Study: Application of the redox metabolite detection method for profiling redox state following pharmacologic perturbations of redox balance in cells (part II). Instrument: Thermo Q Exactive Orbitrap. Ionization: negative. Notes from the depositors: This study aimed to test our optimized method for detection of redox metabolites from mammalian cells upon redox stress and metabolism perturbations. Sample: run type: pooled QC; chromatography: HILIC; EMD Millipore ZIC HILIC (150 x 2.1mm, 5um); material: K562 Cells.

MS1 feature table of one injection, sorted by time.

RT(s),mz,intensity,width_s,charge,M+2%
614,591.064,5.8e4,9,-,-
614,564.964,5.6e4,9,-,-
615,338.989,9.6e5,6,1,-
615,379.029,9.2e5,9,-,-
615,628.060,4.4e5,13,1,6
615,258.039,4.2e5,12,1,-
615,260.024,3.2e5,14,-,-
615,425.039,1.2e5,11,-,-
615,187.098,1.0e5,39,-,-
615,158.127,8.5e4,37,-,-
615,248.957,8.4e4,10,-,-
615,243.099,8.0e4,13,-,-
615,465.066,7.6e4,12,-,-
615,159.067,7.1e4,35,-,-
615,402.009,6.6e4,9,-,-
615,170.997,6.2e4,15,-,-
615,709.179,5.6e4,11,-,-
617,112.988,3.7e5,28,-,-
617,183.103,8.7e4,52,-,-
617,644.025,6.6e4,12,-,-
617,86.025,6.0e4,24,-,-
619,295.886,4.6e5,27,-,-
619,297.883,3.2e5,26,-,-
619,382.551,1.7e5,13,-,-
619,191.028,9.0e4,13,-,-
619,432.559,6.8e4,11,2,-
621,253.050,6.0e5,10,1,4
621,80.965,2.0e5,28,-,-
621,193.024,1.9e5,22,-,-
621,76.970,1.6e5,65,-,-
621,386.067,1.5e5,16,-,-
621,866.131,1.1e5,11,1,-
621,205.160,1.0e5,52,-,-
621,511.964,9.6e4,15,-,-
621,166.044,8.2e4,28,-,-
621,263.097,7.6e4,23,-,-
621,103.999,7.3e4,41,-,-
621,420.072,7.3e4,17,-,-
621,229.083,6.0e4,14,-,-
621,399.011,5.9e4,10,-,-
621,131.024,5.9e4,20,-,-
622,443.014,7.5e4,21,-,-
623,171.103,2.0e5,444,-,-
623,439.050,1.6e5,15,1,55
623,191.011,1.0e5,17,-,-
623,95.980,9.6e4,52,-,-
623,197.977,7.7e4,22,-,-
623,171.041,6.3e4,13,-,-
623,305.052,6.1e4,17,-,-
623,151.985,5.7e4,9,-,-
623,154.015,5.7e4,24,-,-
625,425.004,1.5e5,17,-,-
626,192.023,9.5e5,28,-,-
626,419.069,5.2e5,17,-,-
626,421.040,5.2e5,14,1,35
626,152.981,2.8e5,15,-,-
626,100.986,2.5e5,52,-,-
626,231.028,2.3e5,11,-,-
626,405.030,1.8e5,11,-,-
626,84.009,1.7e5,156,-,-
626,120.013,1.6e5,13,-,-
626,343.029,1.5e5,12,-,-
626,489.994,1.5e5,24,-,-
626,130.999,1.2e5,22,-,-
626,213.002,1.1e5,13,-,-
626,118.005,1.0e5,45,-,-
626,74.994,1.0e5,39,-,-
626,191.029,9.9e4,9,-,-
626,112.012,9.1e4,20,-,-
626,361.039,8.9e4,9,-,-
626,281.028,8.6e4,11,-,-
626,233.078,8.1e4,19,-,-
626,295.071,7.2e4,11,-,-
627,347.041,3.6e5,11,1,-
627,260.999,1.6e5,11,-,-
627,421.025,7.3e4,10,-,-
628,210.034,1.8e5,26,-,-
628,94.993,1.4e5,43,-,-
628,105.038,1.1e5,11,-,-
628,459.906,1.0e5,40,-,-
628,191.013,9.4e4,15,-,-
628,380.048,9.1e4,14,-,-
628,337.042,7.8e4,15,-,-
628,181.014,7.6e4,30,-,-
628,302.052,6.7e4,10,-,-
628,211.035,6.1e4,11,-,-
629,266.088,6.6e4,10,-,-
630,140.012,2.8e5,13,-,-
630,228.997,1.6e5,11,-,-
630,399.043,7.1e4,10,-,-
631,260.089,7.3e4,22,-,-
632,128.035,1.0e6,13,-,-
632,409.044,6.5e5,6,1,-
632,425.039,5.8e5,6,1,-
632,407.028,5.3e5,7,1,-
632,427.055,3.0e5,4,-,-
632,437.035,2.6e5,4,1,-
632,424.042,2.0e5,4,-,-
632,310.979,1.5e5,4,1,-
632,408.048,1.4e5,6,-,-
